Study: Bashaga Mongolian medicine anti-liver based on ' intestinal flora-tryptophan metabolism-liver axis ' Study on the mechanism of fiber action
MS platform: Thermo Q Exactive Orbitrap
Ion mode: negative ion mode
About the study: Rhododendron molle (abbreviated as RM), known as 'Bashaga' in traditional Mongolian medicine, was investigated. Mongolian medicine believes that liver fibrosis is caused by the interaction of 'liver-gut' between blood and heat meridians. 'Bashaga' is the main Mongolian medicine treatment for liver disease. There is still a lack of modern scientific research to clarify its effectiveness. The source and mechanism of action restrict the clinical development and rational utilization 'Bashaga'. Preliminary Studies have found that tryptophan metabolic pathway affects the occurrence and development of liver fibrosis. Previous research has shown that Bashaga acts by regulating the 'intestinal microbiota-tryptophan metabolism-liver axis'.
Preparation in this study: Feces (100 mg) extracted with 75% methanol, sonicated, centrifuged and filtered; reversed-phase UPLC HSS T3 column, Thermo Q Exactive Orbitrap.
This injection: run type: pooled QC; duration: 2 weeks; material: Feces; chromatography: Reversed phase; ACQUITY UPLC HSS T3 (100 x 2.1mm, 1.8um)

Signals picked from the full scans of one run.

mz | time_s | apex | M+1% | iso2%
215.1283 | 190 | 1.5e5 | - | -
367.1762 | 190 | 1.5e5 | - | -
319.1302 | 190 | 1.2e5 | - | -
341.0701 | 190 | 1.1e5 | - | -
299.1136 | 190 | 1.0e5 | - | -
383.1714 | 190 | 9.5e4 | - | -
403.1801 | 190 | 8.6e4 | - | -
261.1343 | 192 | 5.2e5 | - | -
381.2284 | 192 | 4.7e5 | - | -
253.1080 | 192 | 4.3e5 | - | -
377.2181 | 192 | 4.3e5 | - | -
424.2192 | 192 | 3.8e5 | 39 | -
291.1020 | 192 | 3.8e5 | - | -
482.2871 | 192 | 3.4e5 | - | -
631.2405 | 192 | 3.3e5 | - | -
473.3232 | 192 | 3.2e5 | - | -
283.0857 | 192 | 3.1e5 | - | -
255.1237 | 192 | 2.9e5 | - | -
132.0443 | 192 | 2.6e5 | - | -
665.2830 | 192 | 2.5e5 | - | -
275.0598 | 192 | 2.2e5 | - | -
461.1486 | 192 | 2.1e5 | - | -
353.1973 | 192 | 2.0e5 | - | -
445.1535 | 192 | 2.0e5 | - | -
317.1605 | 192 | 1.8e5 | - | -
155.8646 | 192 | 1.8e5 | - | -
355.1428 | 192 | 1.8e5 | - | -
213.0763 | 192 | 1.7e5 | - | -
349.0959 | 192 | 1.6e5 | - | -
365.1611 | 192 | 1.5e5 | - | -
419.2287 | 192 | 1.5e5 | - | -
464.2762 | 192 | 1.5e5 | - | -
357.0648 | 192 | 1.5e5 | - | -
315.1450 | 192 | 1.4e5 | - | -
439.1639 | 192 | 1.3e5 | - | -
325.0958 | 192 | 1.3e5 | - | -
313.1295 | 192 | 1.3e5 | - | -
453.2160 | 192 | 8.3e4 | - | -
231.1235 | 194 | 5.1e5 | - | -
333.1920 | 194 | 5.0e5 | - | -
224.0924 | 194 | 4.6e5 | - | -
254.1033 | 194 | 4.6e5 | - | -
239.0918 | 194 | 3.9e5 | - | -
229.1078 | 194 | 3.8e5 | - | -
275.1502 | 194 | 3.8e5 | - | -
253.0712 | 194 | 3.2e5 | - | -
591.2821 | 194 | 3.1e5 | - | -
196.0067 | 194 | 2.9e5 | - | -
276.0854 | 194 | 2.8e5 | - | -
153.8676 | 194 | 2.6e5 | - | -
303.1813 | 194 | 2.4e5 | - | -
151.0390 | 194 | 2.3e5 | - | -
175.0967 | 194 | 2.3e5 | - | -
181.0135 | 194 | 2.1e5 | - | -
373.0955 | 194 | 1.9e5 | - | -
221.0850 | 194 | 1.7e5 | - | -
197.0449 | 194 | 1.6e5 | - | -
252.0334 | 194 | 1.6e5 | - | -
470.2605 | 194 | 1.5e5 | - | -
132.8991 | 194 | 1.3e5 | - | -
261.1707 | 194 | 1.3e5 | - | -
154.0611 | 194 | 1.2e5 | - | -
295.6092 | 194 | 1.2e5 | - | -
213.1127 | 194 | 1.0e5 | - | -
243.8991 | 194 | 8.9e4 | - | -
443.1744 | 194 | 8.9e4 | - | -
319.2126 | 197 | 3.9e5 | - | -
349.1325 | 197 | 2.9e5 | - | -
435.2599 | 197 | 1.7e5 | - | -
429.1948 | 197 | 1.6e5 | - | -
498.2565 | 197 | 1.5e5 | - | -
288.6197 | 197 | 1.2e5 | - | -
282.1428 | 197 | 1.0e5 | - | -
171.0191 | 197 | 9.1e4 | - | -
195.1019 | 197 | 8.7e4 | - | -
635.3107 | 197 | 6.2e4 | - | -
447.1303 | 199 | 5.0e5 | - | -
313.1658 | 199 | 4.8e5 | - | -
237.0803 | 199 | 3.7e5 | - | -
423.2966 | 199 | 3.5e5 | - | -
211.0971 | 199 | 3.1e5 | - | -
339.0942 | 199 | 2.9e5 | - | -
456.2823 | 199 | 2.6e5 | - | -
399.0842 | 199 | 2.5e5 | - | -
391.1409 | 199 | 1.9e5 | - | -
393.2863 | 199 | 1.8e5 | - | -
543.3173 | 199 | 1.7e5 | - | -
401.1258 | 199 | 1.6e5 | - | -
315.0906 | 199 | 1.4e5 | - | -
439.2920 | 199 | 1.3e5 | - | -
505.2650 | 199 | 1.3e5 | - | -
507.2803 | 199 | 1.3e5 | - | -
463.1641 | 199 | 1.2e5 | - | -
286.1378 | 199 | 8.5e4 | - | -
497.3123 | 201 | 4.6e5 | 31 | -
203.1283 | 201 | 3.9e5 | - | -
429.1585 | 201 | 3.8e5 | - | -
353.1272 | 201 | 3.7e5 | - | -
419.2113 | 201 | 3.6e5 | - | -
297.1342 | 201 | 3.1e5 | - | -
431.1742 | 201 | 3.1e5 | - | -
530.2537 | 201 | 3.1e5 | - | -
263.0960 | 201 | 3.0e5 | - | -
407.2653 | 201 | 2.9e5 | - | -
375.2026 | 201 | 2.3e5 | - | -
329.1606 | 201 | 2.2e5 | - | -
251.0946 | 201 | 2.2e5 | - | -
417.1196 | 201 | 1.7e5 | - | -
471.1693 | 201 | 1.7e5 | - | -
401.1639 | 201 | 1.6e5 | - | -
541.3017 | 201 | 1.5e5 | - | -
465.1795 | 201 | 1.4e5 | - | -
515.3224 | 201 | 1.3e5 | - | -
589.2669 | 201 | 9.1e4 | - | -
471.2425 | 203 | 4.4e5 | - | -
317.1066 | 203 | 4.4e5 | - | -
448.2815 | 203 | 2.9e5 | - | -
204.0295 | 203 | 1.8e5 | - | -
171.1018 | 203 | 1.7e5 | - | -
341.1602 | 203 | 1.5e5 | - | -
443.1377 | 203 | 1.4e5 | - | -
217.1441 | 203 | 1.3e5 | - | -
283.1187 | 205 | 5.0e5 | - | -
347.2078 | 205 | 2.8e5 | - | -
273.1345 | 205 | 2.3e5 | - | -
267.0911 | 205 | 2.0e5 | - | -
571.2533 | 207 | 5.1e5 | 23 | -
247.1550 | 207 | 4.5e5 | - | -
311.1500 | 207 | 3.4e5 | - | -
381.1588 | 207 | 3.3e5 | - | -
188.0346 | 207 | 3.3e5 | - | -
513.3072 | 207 | 3.1e5 | - | -
373.1869 | 207 | 3.1e5 | - | -
447.1694 | 207 | 2.4e5 | - | -
289.2021 | 207 | 1.8e5 | - | -
489.1797 | 207 | 1.6e5 | - | -
417.2130 | 207 | 1.6e5 | - | -
415.1425 | 207 | 1.3e5 | - | -
341.1969 | 209 | 4.9e5 | - | -
357.1920 | 209 | 4.8e5 | - | -
269.1394 | 209 | 4.8e5 | - | -
383.2077 | 209 | 4.7e5 | 30 | -
297.1706 | 209 | 4.6e5 | - | -
405.2495 | 209 | 4.4e5 | - | -
351.2177 | 209 | 4.2e5 | - | -
525.3071 | 209 | 3.9e5 | - | -
321.1819 | 209 | 3.7e5 | - | -
433.1898 | 209 | 3.5e5 | - | -
337.1326 | 209 | 3.5e5 | - | -
369.2283 | 209 | 3.4e5 | - | -
551.3228 | 209 | 3.3e5 | 39 | -
403.1425 | 209 | 3.2e5 | - | -
335.1171 | 209 | 3.2e5 | - | -
539.3226 | 209 | 3.0e5 | - | -
437.2542 | 209 | 3.0e5 | - | -
333.1378 | 209 | 2.9e5 | - | -
501.2167 | 209 | 2.8e5 | - | -
437.2210 | 209 | 2.8e5 | - | -
327.1812 | 209 | 2.7e5 | - | -
355.1760 | 209 | 2.7e5 | - | -
621.2922 | 209 | 2.6e5 | - | -
653.3383 | 209 | 2.5e5 | - | -
430.2807 | 209 | 2.4e5 | - | -
523.2912 | 209 | 2.4e5 | - | -
473.1851 | 209 | 2.3e5 | - | -
409.2593 | 209 | 2.3e5 | - | -
419.1845 | 209 | 2.3e5 | - | -
249.0801 | 209 | 2.3e5 | - | -
197.0813 | 209 | 2.3e5 | - | -
399.2024 | 209 | 2.2e5 | - | -
553.3385 | 209 | 2.2e5 | - | -
557.2788 | 209 | 2.0e5 | - | -
417.1953 | 209 | 1.9e5 | - | -
410.2395 | 209 | 1.8e5 | - | -
289.1115 | 209 | 1.8e5 | - | -
569.2784 | 209 | 1.7e5 | - | -
419.2651 | 209 | 1.4e5 | - | -
555.2630 | 209 | 1.4e5 | - | -
573.2733 | 209 | 1.3e5 | - | -
421.2810 | 209 | 1.3e5 | - | -
228.0745 | 209 | 1.2e5 | - | -
393.0651 | 211 | 5.2e5 | - | -
293.1064 | 211 | 5.0e5 | - | -
279.0910 | 211 | 4.8e5 | - | -
401.2182 | 211 | 4.6e5 | - | -
279.1238 | 211 | 4.1e5 | - | -
495.2962 | 211 | 3.8e5 | - | -
500.2981 | 211 | 3.5e5 | - | -
489.2704 | 211 | 3.4e5 | - | -
295.1185 | 211 | 3.4e5 | - | -
267.1237 | 211 | 3.3e5 | - | -
135.9698 | 211 | 3.3e5 | - | -
425.1855 | 211 | 3.3e5 | - | -
470.2296 | 211 | 3.2e5 | - | -
483.2060 | 211 | 3.2e5 | - | -
452.2504 | 211 | 3.1e5 | - | -
449.1851 | 211 | 2.9e5 | - | -
454.2663 | 211 | 2.8e5 | - | -
543.2627 | 211 | 2.7e5 | - | -
450.2345 | 211 | 2.7e5 | - | -
